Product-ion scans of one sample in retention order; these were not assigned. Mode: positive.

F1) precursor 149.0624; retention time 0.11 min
very strong, over 70%	105.0293,106.0267
strong, 30 to 70%	128.0196,130.9586,132.0011

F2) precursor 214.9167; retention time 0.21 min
very strong, over 70%	176.9385,186.9220,214.9165
strong, 30 to 70%	84.9553,125.9845,143.9967,158.9283,194.9501,204.9337
medium, 10 to 30%	86.9619,97.0606,144.9960,184.0377,204.0206
weak, up to 10%	85.9537,113.0028,132.8968,158.8950,162.0023,168.0141,170.9181,205.9490,211.9497,212.0389,213.1080

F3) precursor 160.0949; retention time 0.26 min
very strong, over 70%	160.0944
weak, up to 10%	88.0707,90.0489,115.0351,130.9501,135.0071

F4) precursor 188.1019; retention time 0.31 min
very strong, over 70%	188.1021
medium, 10 to 30%	84.0747,144.1085
weak, up to 10%	84.0405,85.0594,102.0874,117.0709,126.0853,126.0991,130.0524,131.0475,138.0499,141.0818,142.0797,147.9870,152.0761,169.0581,170.0414,170.0581,170.1135,172.0573,183.1496

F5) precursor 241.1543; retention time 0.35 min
very strong, over 70%	241.1537
weak, up to 10%	78.0039,110.0326,114.0636,118.0486,126.0965,138.0680,145.0476,157.0781,168.0693,168.0876,173.0263,180.0845,180.1147,184.9879,194.1006,195.0746,195.9969,196.0840,197.0551,197.0834,204.0573,222.2029,223.0065,225.0058,225.1527,228.0045,228.0472

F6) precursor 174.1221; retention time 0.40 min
very strong, over 70%	174.1214
medium, 10 to 30%	114.0510,151.0258
weak, up to 10%	110.0087,128.0667,132.0628,133.0112,136.0025,138.9645,139.0089,150.0098,153.9875,156.0635,156.9413,160.0274

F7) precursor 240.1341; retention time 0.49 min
very strong, over 70%	84.0716,124.0858,134.0987,159.0447,178.0855,188.9288,221.1588,229.9422
strong, 30 to 70%	85.0236,108.0813,133.0287,152.0320,154.9382,156.0556,163.0787,192.0232,193.0341,195.0711,197.1129,200.9660,201.0060,213.9583,220.8742,223.1194,224.1143

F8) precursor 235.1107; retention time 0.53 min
very strong, over 70%	130.0825
strong, 30 to 70%	235.1096
medium, 10 to 30%	84.0792,110.0924,131.0865,172.0774,198.1108,212.0438
weak, up to 10%	113.9631,128.0817,131.9721,180.9552,187.1136,188.1104,192.1160,200.0701,202.0298,217.1002,231.9398

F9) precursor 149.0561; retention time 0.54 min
very strong, over 70%	149.0585
medium, 10 to 30%	105.0319
weak, up to 10%	122.0170,139.0156

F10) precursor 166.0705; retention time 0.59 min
very strong, over 70%	166.0726
strong, 30 to 70%	124.0512
medium, 10 to 30%	102.9688,119.0247,121.0511,121.0722,121.9997,125.9932,142.0552,143.9603,148.0343,149.0450,150.0454,151.0312
weak, up to 10%	122.9540

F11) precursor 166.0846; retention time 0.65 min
very strong, over 70%	120.0773
strong, 30 to 70%	166.0849
weak, up to 10%	110.0313,121.0794,131.0461,149.0596

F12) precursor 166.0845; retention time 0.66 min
very strong, over 70%	120.0774
strong, 30 to 70%	166.0847
medium, 10 to 30%	121.0820
weak, up to 10%	110.0348,131.0459,149.0611

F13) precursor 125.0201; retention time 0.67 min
very strong, over 70%	125.0206
medium, 10 to 30%	79.0140,84.9568
weak, up to 10%	84.0327,97.0199,98.0271,102.9708

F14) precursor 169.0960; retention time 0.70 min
very strong, over 70%	169.0963
medium, 10 to 30%	89.0572
weak, up to 10%	101.0240,123.0559,124.0354,125.0177,149.0099,151.0489,151.0952,156.9966

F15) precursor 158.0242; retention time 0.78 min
very strong, over 70%	158.0243
medium, 10 to 30%	100.0695
weak, up to 10%	98.0569,98.9775,106.9892,112.0695,117.9319,135.9446,138.9992,140.0118,142.1656,142.9779

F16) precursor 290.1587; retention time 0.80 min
very strong, over 70%	290.1626
medium, 10 to 30%	85.0231,111.0419,231.0852
weak, up to 10%	129.0538,141.0889,157.0563,158.9123,187.0714,188.9216,214.0765,214.9070,225.0235,230.0630,232.0927,233.0013,248.0208,263.0491,273.0166,286.8798

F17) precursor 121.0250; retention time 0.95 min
very strong, over 70%	121.0238
weak, up to 10%	96.9907,109.0194,114.9994,116.9889

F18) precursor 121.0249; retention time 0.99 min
very strong, over 70%	121.0247
weak, up to 10%	78.9786,79.0129,92.0458,97.0023,97.0233

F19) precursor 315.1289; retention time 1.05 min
very strong, over 70%	149.0575
medium, 10 to 30%	105.0286,150.0644
weak, up to 10%	98.9974,134.0232,195.9793,198.9679,203.0162,216.8688,216.9874,252.9175,271.9802,289.8158,298.2168,313.1762

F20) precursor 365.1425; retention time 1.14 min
very strong, over 70%	106.0287,166.8954,182.0811,327.2034
strong, 30 to 70%	152.0544,226.9558,281.9189,317.8742,363.0434

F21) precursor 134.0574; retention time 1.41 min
very strong, over 70%	134.0576
weak, up to 10%	79.0124,105.0287

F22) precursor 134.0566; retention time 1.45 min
very strong, over 70%	134.0573
medium, 10 to 30%	106.0603

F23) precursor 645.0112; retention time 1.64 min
very strong, over 70%	645.0106
strong, 30 to 70%	149.0552,205.0808,212.0672,278.9155,337.1139,356.7820,369.0001,372.9730,458.7428,464.9384,494.8300,539.9703,553.8199,566.7088,572.7516,642.1709

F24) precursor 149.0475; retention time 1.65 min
very strong, over 70%	105.0312,131.9972
strong, 30 to 70%	112.9477,130.9466

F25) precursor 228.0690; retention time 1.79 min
very strong, over 70%	228.0676
medium, 10 to 30%	198.0776
weak, up to 10%	90.9670,123.0576,136.0603,149.0575,150.0572,158.9613,163.9285,167.0662,186.9581,196.0401,204.9628,215.0225,219.0114,222.9555

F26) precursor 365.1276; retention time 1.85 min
very strong, over 70%	163.0295
strong, 30 to 70%	149.0287,163.0727,165.0204,177.1178,187.9428,241.9449,259.8907,269.0186,305.0120,308.8102,309.8469,333.9868,339.2233,341.0169,343.9337,347.3119

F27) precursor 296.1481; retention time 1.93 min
very strong, over 70%	296.1516
medium, 10 to 30%	237.0744
weak, up to 10%	86.0928,96.0752,107.0378,182.0744,185.1293,194.9414,233.0292,237.9024,259.1660,271.0910,271.9614,273.9828,281.9078,292.8949,293.9953

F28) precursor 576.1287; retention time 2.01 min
very strong, over 70%	415.0809
strong, 30 to 70%	397.0698
medium, 10 to 30%	192.0317,236.0230,254.0329,398.0749,416.0829
weak, up to 10%	174.0202,180.0638,210.0405,218.0105,219.0178,272.0428,327.0977,345.1123,346.1150,358.0518,371.0970,417.0865

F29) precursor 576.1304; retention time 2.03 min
very strong, over 70%	415.0827
strong, 30 to 70%	397.0711
medium, 10 to 30%	254.0322,416.0869
weak, up to 10%	105.0294,174.0228,180.0655,192.0322,210.0442,218.0134,228.0545,236.0209,255.0356,272.0436,309.0860,327.0999,345.1109,353.0858,371.0989,372.0963,398.0745,417.0849,418.0904,433.0857

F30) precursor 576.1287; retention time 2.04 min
very strong, over 70%	415.0818
strong, 30 to 70%	397.0709
medium, 10 to 30%	180.0658,254.0312,398.0773,416.0863
weak, up to 10%	149.0596,174.0272,192.0326,218.0085,228.0523,236.0247,272.0708,297.1557,327.1050,328.1034,345.1183,354.1180,357.9816,358.0639,367.0007,383.1362,384.0867,395.1754,399.0920,417.0516,417.0978,433.0741

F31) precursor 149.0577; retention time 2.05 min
very strong, over 70%	149.0569
medium, 10 to 30%	105.0301,113.9833,131.9922
weak, up to 10%	134.0504,139.0177

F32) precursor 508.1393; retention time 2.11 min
very strong, over 70%	198.0582
medium, 10 to 30%	151.0934,199.0638,333.1088,508.1418
weak, up to 10%	116.0672,136.0782,164.9952,168.1041,177.0580,180.0479,200.0548,200.0722,254.0680,290.0310,311.0780,314.0857,332.1032,337.1044,356.1048,366.1271,396.8785,396.9187,404.0199,410.8132,428.9371,452.6699,489.1246

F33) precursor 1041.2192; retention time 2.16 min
very strong, over 70%	420.2034
medium, 10 to 30%	287.1053,421.1974,422.2018
weak, up to 10%	189.0225,244.1638,375.0642,434.2365,438.9752,484.9289,591.1656,641.1407,646.1263,650.1265,660.1175,686.5466,724.7590,725.5456,731.0991,750.0764,775.1794,778.0825,799.1227,869.2579,912.0161,914.4261,995.4887,1029.1797

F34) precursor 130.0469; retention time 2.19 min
very strong, over 70%	130.0466
strong, 30 to 70%	84.0395
weak, up to 10%	83.0542,85.0441,86.0124,97.0026,106.9840

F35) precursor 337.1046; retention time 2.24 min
very strong, over 70%	337.1048
medium, 10 to 30%	162.0526
weak, up to 10%	85.0242,103.0326,113.0165,120.0823,136.0751,141.0084,157.0809,163.0526,212.1071,213.9421,216.0555,250.0189,253.0304,275.1373,297.0486,335.0820

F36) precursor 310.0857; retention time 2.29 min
very strong, over 70%	181.0413
medium, 10 to 30%	130.0469,310.0860
weak, up to 10%	166.0205,182.0458,199.0229,244.9781,252.0894,262.9868,281.0002

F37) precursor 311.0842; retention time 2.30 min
very strong, over 70%	181.0414
medium, 10 to 30%	130.0454,182.0414
weak, up to 10%	85.0249,88.0324,149.0581,183.0362,199.0211,244.9741,266.9804,268.1219,281.0042,304.0119,309.1294

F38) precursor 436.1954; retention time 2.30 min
very strong, over 70%	436.1970
medium, 10 to 30%	201.1331,232.9831,260.1659,434.2185
weak, up to 10%	105.0659,209.0410,211.0685,213.1361,261.1180,264.1027,271.9785,275.0807,320.2031,321.0558,329.0878,330.0176,333.0784,337.2131,400.1032,406.1554

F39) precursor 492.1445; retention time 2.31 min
very strong, over 70%	492.1440
strong, 30 to 70%	316.1118
weak, up to 10%	135.0558,150.0861,167.0881,182.0658,183.1871,184.0560,231.1098,278.8813,282.1230,304.1462,314.1000,317.1119,318.1130,318.2343,318.9538,323.0776,341.0948,365.1484,390.7375,394.4727,405.0607,431.1007,441.3640,446.9821,459.1607,489.5363

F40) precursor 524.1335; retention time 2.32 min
very strong, over 70%	346.1225,522.1528,524.1351
strong, 30 to 70%	348.1038
medium, 10 to 30%	347.1218
weak, up to 10%	148.0356,150.0424,150.0898,165.0657,168.1015,184.0500,184.0773,196.0282,207.0699,212.0458,244.1693,267.0603,267.9138,284.1384,290.0194,348.8887,349.1039,349.4255,397.9539,473.0623,480.0515,487.8821,498.0883

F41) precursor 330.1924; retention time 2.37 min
very strong, over 70%	149.0574,330.1927
medium, 10 to 30%	150.0643,151.0721,154.0849,253.1155,315.1116
weak, up to 10%	105.0378,127.0743,134.0898,135.0546,150.0879,152.0609,177.1158,195.0583,198.0563,226.8751,251.0969,269.1621,271.1225,273.7939,273.9334,274.3183,285.1143

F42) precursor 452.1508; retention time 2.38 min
very strong, over 70%	452.1537
strong, 30 to 70%	152.0871,285.1393,300.1670,331.1305
medium, 10 to 30%	153.0924,299.1610,301.1673
weak, up to 10%	86.0927,136.0736,148.0736,164.9189,223.0914,245.0872,270.9128,276.1660,284.1790,286.1399,302.2141,306.0166,330.1301,391.2331,408.9836,426.9175,429.0548,431.9657,450.1808,450.3071

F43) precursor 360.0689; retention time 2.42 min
very strong, over 70%	280.1651
strong, 30 to 70%	163.0726
medium, 10 to 30%	182.0821,184.0435,199.0240,281.1671,318.1526
weak, up to 10%	137.0813,140.1098,149.1323,164.0836,164.1074,167.1078,189.1031,190.0580,196.0789,209.0271,211.9194,216.1754,223.0987,233.1216,239.1674,247.0996,259.9952,281.1148,341.0522,343.0988,343.1588

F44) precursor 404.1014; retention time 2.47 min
very strong, over 70%	228.0691
medium, 10 to 30%	229.0695,404.0986
weak, up to 10%	133.0626,149.0548,150.0554,156.0702,163.0763,180.0619,181.0726,193.1242,211.1676,221.0797,227.0797,230.0651,233.9494,255.0525,278.9635,281.1002,288.1002,289.2050,290.9105,301.9150,307.0782,363.0850,379.0429,384.1584,402.0967

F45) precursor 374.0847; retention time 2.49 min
very strong, over 70%	198.0516
medium, 10 to 30%	149.0596,197.1149,199.0505
weak, up to 10%	146.0401,150.9470,153.0962,155.0974,167.0841,178.0806,182.0855,184.9564,199.0219,200.0512,201.0213,211.9886,216.0618,261.9648,274.0459,274.9333,285.1140,292.1544,336.0866,339.0957,352.8540,372.0141,372.0692

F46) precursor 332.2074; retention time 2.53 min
very strong, over 70%	149.0580
strong, 30 to 70%	332.2096
weak, up to 10%	115.0394,121.0939,143.1036,150.0577,151.0379,153.0890,171.1012,177.1200,179.1075,198.0374,199.9285,202.1482,217.1734,221.0984,227.1216,228.0596,235.1652,249.0716,271.0467,273.1299,274.1418,288.0472,294.9558,315.1385,317.1327,324.8887

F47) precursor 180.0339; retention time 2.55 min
very strong, over 70%	180.0333
medium, 10 to 30%	150.0507,165.0086
weak, up to 10%	81.0475,105.0247,110.0555,122.0567,136.0735,137.0136,139.0294,139.0597,151.0537,163.0656,166.0479,168.0658

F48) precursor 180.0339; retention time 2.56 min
very strong, over 70%	180.0333
strong, 30 to 70%	150.0529,165.0082
medium, 10 to 30%	137.0826,139.0588,163.0623
weak, up to 10%	94.0634,95.0330,105.0327,147.0359,152.0631,153.9719,163.0408,168.0317,168.0636

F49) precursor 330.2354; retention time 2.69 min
very strong, over 70%	149.0567
strong, 30 to 70%	328.2145
medium, 10 to 30%	85.0231,133.1018,147.9678,169.1225
weak, up to 10%	114.0597,132.9848,183.1129,190.0989,200.0901,204.9417,252.0965,267.0052,267.9547,271.1557,282.8737,283.0967,315.1298,327.9553

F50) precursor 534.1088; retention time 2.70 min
very strong, over 70%	534.1093
medium, 10 to 30%	337.1069,340.0693,358.0764
weak, up to 10%	149.0557,164.9161,234.0473,273.0551,276.1044,294.0362,299.0659,300.1594,311.0692,312.0464,313.0802,334.1036,341.0572,342.0680,359.0731,360.0729,361.9702,391.8148,414.8226,476.7164,481.7973,491.0221,491.1072,516.0853

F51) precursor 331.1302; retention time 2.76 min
very strong, over 70%	331.1319
medium, 10 to 30%	149.0573
weak, up to 10%	93.0671,105.0273,150.0901,151.0930,171.1130,193.0812,195.0510,228.1062,250.3165,258.1345,259.1319,262.1140,267.9563,268.8822,271.1423,272.1512,282.1243,283.1274,284.1201,296.1877,297.1459,297.1727,298.1566,299.1531,302.1133,316.1105

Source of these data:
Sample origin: Homo sapiens
Acquired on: maXis
This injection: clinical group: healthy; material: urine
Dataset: DrugMetabolism
Accession: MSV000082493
